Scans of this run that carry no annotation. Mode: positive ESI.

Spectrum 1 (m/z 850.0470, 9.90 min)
175.9886 42
236.9543 40
243.9300 47
301.1369 45
359.9479 57
523.9527 71
552.6737 39
665.0092 39
675.9760 147
781.4313 41
785.4382 49
807.9155 67
808.0009 999
809.0009 233
821.7666 43
846.5158 59
847.5799 49
850.0440 326

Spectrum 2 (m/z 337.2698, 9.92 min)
81.0701 88
125.0226 98
155.9736 66
172.0963 95
207.1804 110
255.8900 104
269.1815 79
272.8789 69
286.0135 123
288.1508 82
293.7163 101
297.2188 101
308.8952 91
313.8447 66
314.0632 72
327.8805 76
335.2135 91
337.2672 999

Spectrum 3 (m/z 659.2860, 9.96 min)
121.0995 69
137.8945 49
177.0941 53
182.0448 60
191.0112 61
193.1272 47
212.0376 50
221.0155 55
294.1262 53
337.1096 49
395.0726 49
469.2711 53
577.3829 52
639.4581 58
644.6312 58
656.4270 74
657.4363 68
659.2859 999

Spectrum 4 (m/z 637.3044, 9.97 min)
107.0851 55
147.1187 185
148.0766 55
239.0454 121
314.2039 57
331.1850 69
332.2142 139
337.0211 287
392.1668 57
393.0804 209
394.0967 64
469.1205 98
525.1771 199
581.2472 795
582.2449 390
583.2443 67
618.2767 57
637.3036 999

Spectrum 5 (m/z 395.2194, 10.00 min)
158.9938 313
173.0115 376
174.9844 461
177.0082 319
189.0075 430
313.1709 373
331.1771 307
333.1712 253
347.1877 205
349.1872 865
351.1806 216
354.1989 219
367.1975 780
369.1969 239
372.2079 999
373.2054 250
374.2005 347
390.2186 265

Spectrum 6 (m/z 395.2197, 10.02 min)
142.9980 152
173.0095 239
174.9878 497
177.0052 152
189.0050 318
191.0157 198
313.1707 172
331.1764 280
349.1868 611
350.1904 193
351.1865 159
367.1961 999
369.1917 205
372.2046 729
373.2075 184
374.1976 241
390.2112 149
393.2984 138

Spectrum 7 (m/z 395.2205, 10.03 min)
157.0144 130
174.9888 285
177.0012 137
185.0110 227
189.0041 288
191.0007 134
191.0210 195
195.0683 133
331.1754 365
349.1857 703
367.1981 999
369.1894 153
372.2049 541
373.2239 164
374.2004 310
390.2123 151
393.2995 507
395.2208 137

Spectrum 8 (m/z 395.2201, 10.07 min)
142.9983 157
173.0042 133
173.0966 136
174.9890 239
176.9853 135
177.0065 133
189.0053 176
191.0187 165
203.0256 135
331.1772 305
349.1855 322
351.1830 172
367.1971 999
368.1955 179
369.2002 283
372.2033 758
374.1946 175
393.2950 353

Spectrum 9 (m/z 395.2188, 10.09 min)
140.9809 176
142.9994 202
173.0118 208
173.0956 135
174.9877 455
189.0050 354
191.0188 200
195.0663 165
331.1773 208
349.1872 305
350.1923 133
367.2008 965
368.2031 144
369.1985 155
372.2029 999
373.2031 232
374.1919 168
393.2798 125

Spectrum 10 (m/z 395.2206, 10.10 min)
130.9970 193
140.9782 340
157.0208 150
170.9980 233
173.0105 170
174.9885 779
181.0466 180
187.0193 233
205.0166 176
331.1797 256
332.1857 153
349.1847 353
353.2840 216
367.1978 926
369.2047 300
372.2054 999
373.2094 256
374.2011 519

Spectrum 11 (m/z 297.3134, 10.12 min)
81.0650 90
83.0868 156
85.1024 169
95.0836 235
99.1198 214
113.1307 152
125.1327 228
157.0252 104
239.2082 176
239.2353 308
256.9129 107
257.2466 999
258.2447 225
275.1982 204
275.2586 263
276.2639 197
276.8734 135
279.1949 93

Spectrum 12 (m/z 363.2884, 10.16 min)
87.0493 145
102.9688 106
130.0864 111
143.0133 119
157.0128 106
189.1621 106
197.1500 174
198.8958 119
199.1339 106
200.1409 187
223.7541 119
270.2111 140
279.1303 94
297.8784 81
339.2166 94
343.3083 89
361.2890 102
363.2845 999

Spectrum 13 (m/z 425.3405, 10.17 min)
109.0956 226
119.0788 149
147.1164 217
155.0086 316
163.1471 172
174.1298 285
201.1619 208
202.1623 230
203.1838 149
217.1994 181
242.9973 158
283.2119 149
389.3382 158
400.3789 158
407.3333 384
423.2758 176
423.3336 244
425.3445 999

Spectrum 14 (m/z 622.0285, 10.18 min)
97.1011 121
117.0892 83
171.0161 51
189.0784 56
251.1908 53
327.9554 68
331.2118 65
337.1720 56
339.1810 92
339.3013 54
357.1944 73
455.9850 53
475.9879 71
493.3016 63
578.3725 110
619.3711 110
619.4460 88
622.0292 999

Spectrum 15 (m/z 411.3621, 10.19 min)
121.1000 241
147.1172 165
161.1313 280
163.1490 140
176.1492 144
189.1626 194
193.1561 147
201.1600 288
203.1784 147
204.1835 119
217.1983 262
283.2564 180
284.2499 140
357.2374 180
358.2338 158
393.3504 277
409.2410 151
411.3635 999

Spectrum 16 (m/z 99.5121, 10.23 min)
88.0063 163
90.5061 119
97.0090 999
99.5137 527

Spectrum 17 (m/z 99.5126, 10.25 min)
74.9370 204
97.0106 999

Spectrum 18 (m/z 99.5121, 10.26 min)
88.0242 258
97.0103 999
98.0117 325
99.5120 333

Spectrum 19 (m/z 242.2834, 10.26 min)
85.0998 112
125.0942 27
138.0631 39
179.1179 39
207.1811 41
208.8845 69
223.2104 25
231.8928 42
242.2848 999

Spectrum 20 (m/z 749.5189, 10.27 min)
305.2455 26
337.2313 29
349.2711 25
350.2678 21
391.2831 51
406.3382 39
407.2707 27
435.2766 106
436.2784 29
439.3006 29
495.3366 27
577.5149 19
705.4092 18
711.9650 18
746.4872 18
746.5831 28
747.4960 39
749.5165 999

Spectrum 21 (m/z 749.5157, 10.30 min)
184.0712 85
239.2165 56
284.1563 101
391.2794 127
393.3044 59
413.2885 63
423.3123 60
431.2316 104
435.2768 108
436.2774 68
441.7470 57
467.1336 60
483.3717 57
577.5187 62
578.5333 62
711.9583 85
747.4872 93
749.5179 999

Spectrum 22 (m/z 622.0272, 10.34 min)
95.0845 46
117.0864 57
145.1008 49
223.1802 49
267.9380 54
287.9459 50
351.9537 74
371.2278 48
539.3045 46
540.0027 71
558.0086 46
559.4677 54
601.4944 57
619.3599 67
619.3901 56
619.4402 43
620.4202 55
622.0287 999

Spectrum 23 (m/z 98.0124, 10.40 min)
88.0029 999
98.0110 749

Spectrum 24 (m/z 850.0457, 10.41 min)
131.0415 38
184.0885 50
236.9572 94
245.9386 54
362.2091 37
454.3398 70
487.1182 44
523.9517 45
535.1649 62
543.9661 37
614.8014 42
675.9789 210
693.9854 66
788.0439 41
807.8180 45
807.9988 999
809.0027 173
850.0492 533

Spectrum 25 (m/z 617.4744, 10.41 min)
84.0867 41
126.1023 38
229.1171 39
245.9288 62
246.0378 58
294.9580 45
311.0101 38
319.2227 453
321.1233 38
321.2325 217
330.9795 42
336.2493 54
355.2216 43
455.9833 53
589.6002 43
599.3823 43
615.4499 62
617.4771 999

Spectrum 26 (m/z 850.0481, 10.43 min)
245.9294 35
328.9649 31
431.9455 49
543.9651 30
544.0003 35
635.9910 31
675.9893 94
787.9518 46
808.0021 999
809.0026 191
850.0467 196

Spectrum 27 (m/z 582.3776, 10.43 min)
104.1035 139
106.0496 322
145.0846 245
155.0141 514
166.0544 241
173.0207 273
342.3004 147
365.3583 151
397.3641 893
398.3663 216
399.3781 196
410.3686 143
477.3336 363
547.3440 151
564.3619 342
579.5342 184
580.4272 249
582.3788 999

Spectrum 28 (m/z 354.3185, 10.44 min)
81.0691 153
97.1019 315
109.0851 140
135.1155 184
157.0712 202
160.9752 166
176.9601 145
176.9981 136
236.9886 285
238.1114 136
238.9280 145
271.0657 184
279.0130 140
291.0590 153
304.8141 136
331.2965 245
352.3051 158
354.3179 999

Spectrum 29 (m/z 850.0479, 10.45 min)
153.9877 32
245.9349 39
254.9651 43
299.9296 48
337.2756 32
412.9203 69
424.2149 35
431.9560 43
523.9606 59
563.9668 43
583.9716 37
675.9789 129
676.9908 32
797.4239 34
807.8592 39
808.0034 999
808.9975 157
850.0521 489

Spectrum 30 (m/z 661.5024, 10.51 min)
117.0925 115
118.0905 26
173.1231 25
195.1018 31
233.1736 26
273.1866 45
302.2080 32
306.3425 25
331.2349 32
337.1862 25
337.2366 636
338.2355 149
339.2355 46
347.2534 167
348.2550 44
355.2694 29
658.4483 33
661.5046 999

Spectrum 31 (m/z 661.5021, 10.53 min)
81.0316 29
115.0781 34
117.0948 39
165.0869 23
175.1104 24
186.1224 96
215.1434 34
302.7026 24
313.1929 23
337.1903 41
337.2333 699
338.2378 235
347.2545 155
389.2584 40
659.3309 64
659.3967 26
659.4688 42
661.4990 999

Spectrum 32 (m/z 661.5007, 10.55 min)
117.0861 47
175.8837 32
186.1322 30
242.1923 35
275.2077 38
297.2395 27
302.2263 35
324.7444 37
337.2347 788
338.2403 140
339.2315 62
347.2535 119
417.3275 29
517.6769 35
525.3857 32
658.4705 43
659.4857 39
661.5009 999

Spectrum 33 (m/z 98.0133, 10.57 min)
74.9375 654
87.9958 999

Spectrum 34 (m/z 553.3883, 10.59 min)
115.9618 171
145.0505 999
164.9191 167
186.0784 146
187.1464 209
203.1794 180
239.1774 171
285.0052 184
294.3136 159
409.3495 970
410.3751 167
453.9469 159
527.9862 188
528.4893 276
537.9940 201
539.5024 268
540.5081 146
551.8775 217

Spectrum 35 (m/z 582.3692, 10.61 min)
87.0426 111
104.1084 54
132.9976 57
184.0971 47
266.1741 49
284.1792 50
310.2885 78
329.1075 52
397.3674 223
482.2175 57
520.1788 56
557.7854 56
564.2832 52
564.3647 52
579.8875 68
580.4002 84
580.8502 52
582.3675 999

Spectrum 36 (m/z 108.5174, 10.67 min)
97.9866 134
98.0149 999
107.0058 60

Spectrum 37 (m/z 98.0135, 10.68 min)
78.9870 999
87.0091 864
88.0031 891
92.9461 513

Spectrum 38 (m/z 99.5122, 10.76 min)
94.9416 161
96.9099 136
97.0097 999
97.0298 121

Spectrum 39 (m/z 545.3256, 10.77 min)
119.0876 40
124.0437 47
137.0643 57
149.0962 40
163.1454 47
191.0121 48
192.1010 44
252.8302 57
333.1282 54
417.3173 84
417.3788 76
429.3746 50
462.9722 56
503.9583 70
506.2722 42
526.9993 44
529.4891 48
545.3260 999

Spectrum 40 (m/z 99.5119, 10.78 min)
88.0039 366
94.9415 64
97.0093 999

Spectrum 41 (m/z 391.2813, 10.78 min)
120.9633 115
141.0311 91
148.9663 81
187.1473 75
212.0618 81
220.0142 78
229.0495 88
229.1573 88
251.0464 75
260.9215 68
352.7829 108
353.2807 71
377.2294 68
380.2086 75
383.3396 91
389.1726 75
389.2697 68
391.2836 999

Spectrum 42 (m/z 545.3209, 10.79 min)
137.0591 280
137.9536 70
151.0792 65
221.0465 75
275.1588 73
327.9516 73
389.7753 80
392.7063 70
438.1501 82
498.4937 68
506.4448 65
508.0034 70
525.3992 70
530.2443 102
538.0012 87
542.4135 102
543.3663 65
545.3240 999

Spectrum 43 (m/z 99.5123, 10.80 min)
74.9348 84
88.0020 153
97.0102 999
98.0065 168

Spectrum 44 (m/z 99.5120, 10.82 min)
83.9977 578
89.0024 500
97.0062 905
98.0080 999

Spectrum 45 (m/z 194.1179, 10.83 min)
126.9700 82
134.9780 47
135.0231 90
135.0429 244
136.0874 82
166.0942 90
194.1149 999

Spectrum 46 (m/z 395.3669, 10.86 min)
83.0850 329
109.1014 127
135.1158 281
139.1459 123
140.0660 120
145.1049 217
161.1349 165
175.9619 120
176.9700 270
178.9636 120
215.0408 146
236.9889 176
241.1876 153
278.0115 161
367.1956 120
370.2538 135
385.3567 187
395.3710 999

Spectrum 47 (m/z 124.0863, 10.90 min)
116.9496 93
124.0867 999

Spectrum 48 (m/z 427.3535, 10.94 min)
81.0706 126
95.0865 238
135.1185 134
137.1311 105
165.0921 95
167.0661 219
175.1463 103
177.1281 70
272.2490 70
302.7993 70
315.2757 74
383.2038 83
399.2926 87
409.3466 172
411.3649 103
425.3040 118
425.3665 85
427.3545 999

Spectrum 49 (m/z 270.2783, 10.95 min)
81.0734 75
83.0916 126
98.1038 88
136.0107 116
228.0190 71
235.8967 75
259.0008 88
270.2757 999

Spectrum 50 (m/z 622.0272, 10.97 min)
121.0841 42
124.0815 38
173.1351 45
195.1389 53
243.9415 38
290.9222 76
303.2332 37
333.9482 45
396.2374 40
475.9776 41
540.0031 44
618.4840 102
619.3611 79
619.4173 44
619.4752 91
620.3503 73
620.3986 45
622.0298 999

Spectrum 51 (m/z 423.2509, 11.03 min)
116.9717 298
140.9855 416
172.9908 208
174.9891 294
177.0024 208
187.0287 271
189.0072 452
191.0205 348
219.0303 244
359.1866 212
359.2104 285
377.2178 782
382.2297 334
395.2290 999
397.2256 348
400.2397 827
402.2433 267
421.2137 253

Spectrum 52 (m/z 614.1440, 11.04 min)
149.0425 402
223.0624 913
225.0404 705
297.0754 525
299.0623 640
344.9737 597
357.0481 762
359.0352 618
400.9823 402
415.0368 410
418.9951 395
431.0548 539
563.0650 410
579.1093 999
597.1145 417
611.3903 856
612.4149 510
612.4760 553

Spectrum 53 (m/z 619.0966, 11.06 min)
121.0897 41
184.0737 109
225.0406 42
226.0412 48
248.9141 41
346.9900 59
372.7606 42
373.9618 49
417.0280 41
477.9936 40
540.9937 49
615.4739 42
616.4561 47
617.2391 41
617.3887 60
617.4225 67
617.4860 202
619.0970 999

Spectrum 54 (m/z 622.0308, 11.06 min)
87.0427 48
117.0892 65
207.2147 46
210.9196 67
245.9348 53
247.9327 51
331.9537 54
393.9711 59
475.9962 51
539.9951 79
586.9583 45
618.4776 75
619.0975 999
619.3653 79
620.0954 512
620.3710 86
620.4830 53
622.0274 823

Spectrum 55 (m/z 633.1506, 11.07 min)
91.0554 30
223.0601 70
224.0618 42
225.0421 39
226.0464 35
227.0402 107
285.0112 34
287.0049 60
299.0729 45
300.0644 36
301.0626 50
357.0664 67
371.1014 76
372.0965 66
373.1046 88
629.4366 29
631.4646 43
633.1487 999

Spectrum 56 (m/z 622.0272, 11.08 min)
87.0429 348
183.0400 65
245.9362 71
285.9434 87
331.9501 69
414.9826 69
449.9790 63
476.0091 69
478.0073 134
481.4358 87
540.0000 93
618.4781 73
619.1008 526
619.3776 99
620.1036 333
620.3601 125
620.5131 67
622.0303 999

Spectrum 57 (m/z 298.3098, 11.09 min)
95.0468 65
135.9672 63
191.0067 60
203.0190 63
211.2310 49
212.1527 65
228.8916 155
233.9027 68
235.8812 44
239.2377 57
251.9097 60
281.1304 38
282.2748 65
296.1696 87
296.2938 82
296.7758 60
298.3129 999

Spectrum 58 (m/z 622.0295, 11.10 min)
87.0443 75
115.0695 48
117.0950 79
149.1333 45
151.1176 54
184.0731 95
245.9408 59
279.2282 59
296.2975 47
299.0578 66
413.9719 49
540.0102 56
607.4246 54
618.4612 47
619.1050 83
619.3694 109
620.3925 61
622.0298 999

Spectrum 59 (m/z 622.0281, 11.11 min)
87.0451 136
117.0908 73
123.1176 45
221.2558 56
269.9363 67
292.1600 46
393.9639 53
397.3842 121
398.3898 56
455.9774 67
539.9973 52
597.9440 53
619.3622 78
619.4184 57
620.1137 69
620.3618 97
620.4783 46
622.0293 999

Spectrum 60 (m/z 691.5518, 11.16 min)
147.1184 72
159.1185 61
283.2610 81
337.2528 84
355.2613 999
356.2639 171
373.2756 413
374.2761 124
391.2794 181
392.2927 44
637.5140 94
638.5152 51
655.5311 125
656.5425 41
689.4519 51
689.4762 52
689.5272 69
691.5577 111

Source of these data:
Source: Mus musculus
Instrument: maXis
Sample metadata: material: feces; treatment: saline control
Dataset: CalTech murine model autism study
Repository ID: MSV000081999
